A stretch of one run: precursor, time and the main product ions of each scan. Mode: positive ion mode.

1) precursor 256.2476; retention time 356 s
abundant (above 50% of base peak) at m/z 256.2470.
less abundant (10-50%) at m/z 102.0584.
low abundance (below 10%) at m/z 88.0402,116.0758,144.1122,158.1308.

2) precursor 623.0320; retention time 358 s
abundant (above 50% of base peak) at m/z 540.0038,623.0314.
less abundant (10-50%) at m/z 477.9856,558.0149,475.9888,393.9635,455.9818,413.9687,415.9647,331.9432.
low abundance (below 10%) at m/z 541.0073,351.9509,289.9298,457.9795,287.9326,353.9453,333.9359,269.9209,291.9253.

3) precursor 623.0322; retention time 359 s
abundant (above 50% of base peak) at m/z 540.0035,623.0311.
less abundant (10-50%) at m/z 477.9857,558.0146,393.9632,475.9895,455.9824,413.9700,331.9431,415.9663.
low abundance (below 10%) at m/z 541.0053,351.9499,289.9294,457.9802,353.9457,373.9557,290.9145,395.9590.

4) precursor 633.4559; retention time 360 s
abundant (above 50% of base peak) at m/z 633.4521.
low abundance (below 10%) at m/z 353.2625,304.2521,354.2598,154.9860,305.2464.

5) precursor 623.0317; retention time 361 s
abundant (above 50% of base peak) at m/z 540.0039,623.0312.
less abundant (10-50%) at m/z 477.9853,558.0142,393.9622,475.9896,455.9821,413.9699,415.9669,331.9434,541.0063.
low abundance (below 10%) at m/z 351.9497,289.9297,457.9800,353.9460,290.9143,329.9462,291.9241,395.9576,287.9331,333.9370,373.9551,269.9212,311.9366,125.9613,478.9827.

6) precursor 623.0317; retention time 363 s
abundant (above 50% of base peak) at m/z 540.0025,623.0315.
less abundant (10-50%) at m/z 558.0145,477.9859,475.9897,393.9619,455.9818,415.9658,413.9684.
low abundance (below 10%) at m/z 541.0084,331.9423,351.9492,289.9299,457.9771,373.9542,353.9425,395.9572,290.9121,333.9373,269.9215,248.9626,125.9615,478.9808.

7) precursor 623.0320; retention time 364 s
abundant (above 50% of base peak) at m/z 540.0046,623.0326.
less abundant (10-50%) at m/z 477.9850,558.0140,393.9629,475.9888,455.9829,413.9706,415.9648,331.9426,351.9499.
low abundance (below 10%) at m/z 541.0078,457.9766,269.9228,289.9294,353.9470,287.9337,395.9574,290.9148,373.9568,291.9252,411.9737,349.9543,311.9355,274.9185,352.9372,478.9821,333.9372,559.0150.

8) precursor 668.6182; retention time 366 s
abundant (above 50% of base peak) at m/z 311.2830,283.2498.
less abundant (10-50%) at m/z 668.6207,312.2873,284.2545,495.4377.
low abundance (below 10%) at m/z 285.2540,551.5025.

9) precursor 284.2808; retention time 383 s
abundant (above 50% of base peak) at m/z 284.2808.
less abundant (10-50%) at m/z 102.0589.
low abundance (below 10%) at m/z 88.0423,116.0750,93.0368,83.0512,172.1459.

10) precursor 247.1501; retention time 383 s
abundant (above 50% of base peak) at m/z 124.0576.
less abundant (10-50%) at m/z 148.0605,120.0501,165.0887,154.0464.
low abundance (below 10%) at m/z 107.0284,125.0624,70.0255,83.0227,98.0259.

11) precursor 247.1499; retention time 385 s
abundant (above 50% of base peak) at m/z 124.0574.
less abundant (10-50%) at m/z 148.0603,120.0515,165.0880,154.0485.
low abundance (below 10%) at m/z 107.0267,125.0614,245.1113,65.9956,172.0869,83.0248.

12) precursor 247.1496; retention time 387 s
abundant (above 50% of base peak) at m/z 124.0575.
less abundant (10-50%) at m/z 148.0595,120.0492,165.0884,154.0484.
low abundance (below 10%) at m/z 107.0291,83.0232,98.0244,125.0613,172.0901,70.0252.

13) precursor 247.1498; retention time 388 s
abundant (above 50% of base peak) at m/z 124.0571.
less abundant (10-50%) at m/z 148.0602,120.0504,107.0273.
low abundance (below 10%) at m/z 83.0238,154.0458,165.0894,125.0595,98.0266.

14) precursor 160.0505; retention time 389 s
abundant (above 50% of base peak) at m/z 130.0363.
less abundant (10-50%) at m/z 160.0507,143.0464,132.0520,115.0225,117.0267.
low abundance (below 10%) at m/z 131.0423,142.0402.

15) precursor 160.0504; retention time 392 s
abundant (above 50% of base peak) at m/z 130.0360.
less abundant (10-50%) at m/z 143.0460,160.0526,117.0265,131.0419,115.0238,132.0532.
low abundance (below 10%) at m/z 116.0237.

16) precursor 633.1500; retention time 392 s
abundant (above 50% of base peak) at m/z 633.1489.
low abundance (below 10%) at m/z 223.0435,281.0338,358.0492,299.0479.

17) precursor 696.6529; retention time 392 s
abundant (above 50% of base peak) at m/z 311.2823.
less abundant (10-50%) at m/z 523.4682,696.6533,312.2856.
low abundance (below 10%) at m/z 309.2650,524.4732,694.6433,299.2501,95.0510,693.4579,525.4775.

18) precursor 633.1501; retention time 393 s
abundant (above 50% of base peak) at m/z 633.1510.
less abundant (10-50%) at m/z 357.0576.
low abundance (below 10%) at m/z 299.0500,223.0444,355.0594,356.0596,284.9946,301.0475,225.0226,226.0258,361.0169,73.0105,285.9964,358.0590,286.9922,631.4719,281.0408.

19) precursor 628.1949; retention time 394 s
abundant (above 50% of base peak) at m/z 355.0592,299.0496,223.0436.
less abundant (10-50%) at m/z 356.0609,225.0244,284.9977,359.0187,625.0379,300.0489,224.0440,357.0580,266.9860,371.0935,285.9965,281.0357,301.0498,283.2465,286.9919.
low abundance (below 10%) at m/z 429.0806,73.0085,149.0167,267.9910,297.0681,341.0035,360.0224,207.0126,255.2160,226.0224,430.0810,303.0086,358.0573,373.0868,626.0468,167.0331,624.0457,625.3019.

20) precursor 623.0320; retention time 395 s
abundant (above 50% of base peak) at m/z 540.0033,623.0325.
less abundant (10-50%) at m/z 477.9852,558.0158,393.9629,475.9895,455.9820,415.9668,413.9708,331.9422,351.9506.
low abundance (below 10%) at m/z 541.0074,457.9779,289.9294,287.9348,291.9257,269.9221,125.9624,329.9457,290.9137,395.9597,352.9338,333.9373,373.9549,478.9835,353.9472.

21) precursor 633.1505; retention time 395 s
abundant (above 50% of base peak) at m/z 633.1495.
less abundant (10-50%) at m/z 357.0576.
low abundance (below 10%) at m/z 356.0625,355.0594,225.0447,223.0436,300.0482,286.9913,301.0463,299.0471,225.0270,361.0118,284.9977,372.0907,285.9912,358.0631,359.0246,342.0084,282.0374,360.0163,266.9959,281.0432,341.0052.

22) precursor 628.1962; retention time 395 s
abundant (above 50% of base peak) at m/z 355.0588,223.0446,299.0484.
less abundant (10-50%) at m/z 356.0598,284.9982,225.0244,625.0377,357.0571,359.0204,300.0479,283.2516,360.0190,281.0366,285.9943,371.0918,73.0087,224.0435,361.0155.
low abundance (below 10%) at m/z 266.9884,301.0445,297.0680,372.0976,625.2795,341.0117,167.0299,429.0855,373.0781,286.9863,149.0172,358.0562,340.0318,626.0436,342.0180,430.0862,286.1615,226.0274.

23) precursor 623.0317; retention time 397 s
abundant (above 50% of base peak) at m/z 540.0038,623.0315.
less abundant (10-50%) at m/z 477.9846,558.0143,475.9893,393.9626,455.9832,413.9707,415.9660,331.9427.
low abundance (below 10%) at m/z 351.9488,541.0089,289.9300,457.9771,290.9148,353.9457,333.9377,395.9604,269.9225,291.9255,373.9550,287.9342,329.9472,620.4088,274.9180,352.9356.

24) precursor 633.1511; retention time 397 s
abundant (above 50% of base peak) at m/z 633.1483.
less abundant (10-50%) at m/z 357.0560.
low abundance (below 10%) at m/z 356.0599,284.9961,286.9909,355.0603,224.0466,358.0591,223.0450,226.0280,361.0205,225.0368,299.0464,301.0473,283.0295,342.0059,373.0928,285.9989,303.0082,343.0042,281.0382,300.0530,631.4467,187.0839.

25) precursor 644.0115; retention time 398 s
abundant (above 50% of base peak) at m/z 642.4220.
less abundant (10-50%) at m/z 283.2487,311.2834.
low abundance (below 10%) at m/z 255.2144,284.2534,641.5908,644.0073,640.5861,312.2831.

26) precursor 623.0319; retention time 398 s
abundant (above 50% of base peak) at m/z 540.0043,623.0312.
less abundant (10-50%) at m/z 477.9848,558.0146,393.9630,475.9901,455.9822,413.9708,415.9659,331.9432,620.4103.
low abundance (below 10%) at m/z 351.9501,289.9299,541.0054,620.9117,457.9771,269.9213,353.9452,291.9238,395.9597,373.9552,290.9145,125.9624,621.4112,311.9366,333.9375,352.9352,287.9339,329.9469,391.9670,478.9836.

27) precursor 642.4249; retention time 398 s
abundant (above 50% of base peak) at m/z 642.4240,283.2491.
less abundant (10-50%) at m/z 640.5893.
low abundance (below 10%) at m/z 311.2829,255.2168,284.2564,177.0900,312.2907,166.0675,144.0489,523.4695,545.4469,256.2220,639.3072,349.1708.

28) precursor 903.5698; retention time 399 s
abundant (above 50% of base peak) at m/z 903.5699.
low abundance (below 10%) at m/z 845.5181,901.5642,523.4720,385.2490.

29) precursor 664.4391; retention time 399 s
abundant (above 50% of base peak) at m/z 283.2493,311.2820,664.4393.
less abundant (10-50%) at m/z 284.2524,312.2857.
low abundance (below 10%) at m/z 495.4386,495.2663,355.2441,551.3270,607.3900,523.4659,622.0262,608.3924,123.0859,309.2671,661.5063,565.5025,565.5384.

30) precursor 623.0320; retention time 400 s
abundant (above 50% of base peak) at m/z 540.0042,623.0317.
less abundant (10-50%) at m/z 477.9858,558.0150,393.9633,475.9899,455.9825,413.9703,415.9659,620.4091,331.9421,620.9111,351.9492.
low abundance (below 10%) at m/z 541.0067,289.9301,457.9776,290.9128,353.9452,269.9214,311.9355,395.9594,287.9332,125.9614,373.9561,291.9255,478.9793,621.4127,391.9684,333.9391.

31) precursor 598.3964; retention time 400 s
abundant (above 50% of base peak) at m/z 598.3965.
low abundance (below 10%) at m/z 596.5968,89.0241,299.2469,144.0492,333.1716,221.1206,558.0120,177.0884,311.2840,188.0846,595.6017,255.2163,133.0573,377.2137.

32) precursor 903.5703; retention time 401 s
abundant (above 50% of base peak) at m/z 903.5708.
low abundance (below 10%) at m/z 901.5608,385.2489.

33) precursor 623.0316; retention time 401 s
abundant (above 50% of base peak) at m/z 540.0041,623.0319.
less abundant (10-50%) at m/z 477.9847,558.0154,393.9630,475.9892,455.9834,413.9703,331.9429,415.9655.
low abundance (below 10%) at m/z 351.9497,541.0070,289.9303,620.4108,457.9780,353.9468,395.9617,620.9124,269.9218,287.9339,290.9131,333.9389,291.9238,329.9461,274.9177,373.9560,559.0180,352.9347,349.9536,478.9850,125.9622.

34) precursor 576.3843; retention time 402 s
abundant (above 50% of base peak) at m/z 576.3823.
low abundance (below 10%) at m/z 133.0567,377.2127,177.0895,144.0522,166.0666.

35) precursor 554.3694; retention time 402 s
abundant (above 50% of base peak) at m/z 554.3691.
low abundance (below 10%) at m/z 551.6237,551.5053,144.0491,283.2479,95.0541,552.5101,166.0668,133.0556,360.1819,326.1967,551.3480,552.6306,355.0597,211.1255,263.1180.

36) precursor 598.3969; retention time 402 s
abundant (above 50% of base peak) at m/z 598.3978.
less abundant (10-50%) at m/z 596.6002.
low abundance (below 10%) at m/z 311.2806,299.2439,177.0892,312.3141,135.0520.

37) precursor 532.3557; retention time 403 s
abundant (above 50% of base peak) at m/z 532.3534.
low abundance (below 10%) at m/z 495.2982,229.1369,361.1834,282.2639,144.0510,473.3059,89.0252,417.2523,529.4315,529.3756,496.3003.

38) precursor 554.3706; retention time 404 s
abundant (above 50% of base peak) at m/z 554.3702.
less abundant (10-50%) at m/z 551.6288.
low abundance (below 10%) at m/z 326.1935,552.5105,551.4989,133.0576,360.1790,95.0510,229.1391,284.2519,298.2569,283.2433.

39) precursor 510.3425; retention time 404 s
abundant (above 50% of base peak) at m/z 510.3419.
less abundant (10-50%) at m/z 256.2473,283.2503.
low abundance (below 10%) at m/z 144.0497,177.0861,507.2540,311.2823,312.2861,89.0259,133.0596,347.1199.

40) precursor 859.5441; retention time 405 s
abundant (above 50% of base peak) at m/z 859.5436.

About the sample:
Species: Micrococcus sp.
Instrument: impact HD
Material: culture extract of skin isolate
Medium: TSB
Extract: SPE HLB, 100% MeOH elution
Setting: human skin isolate
Dataset: Human Skin Microbiome Isolates
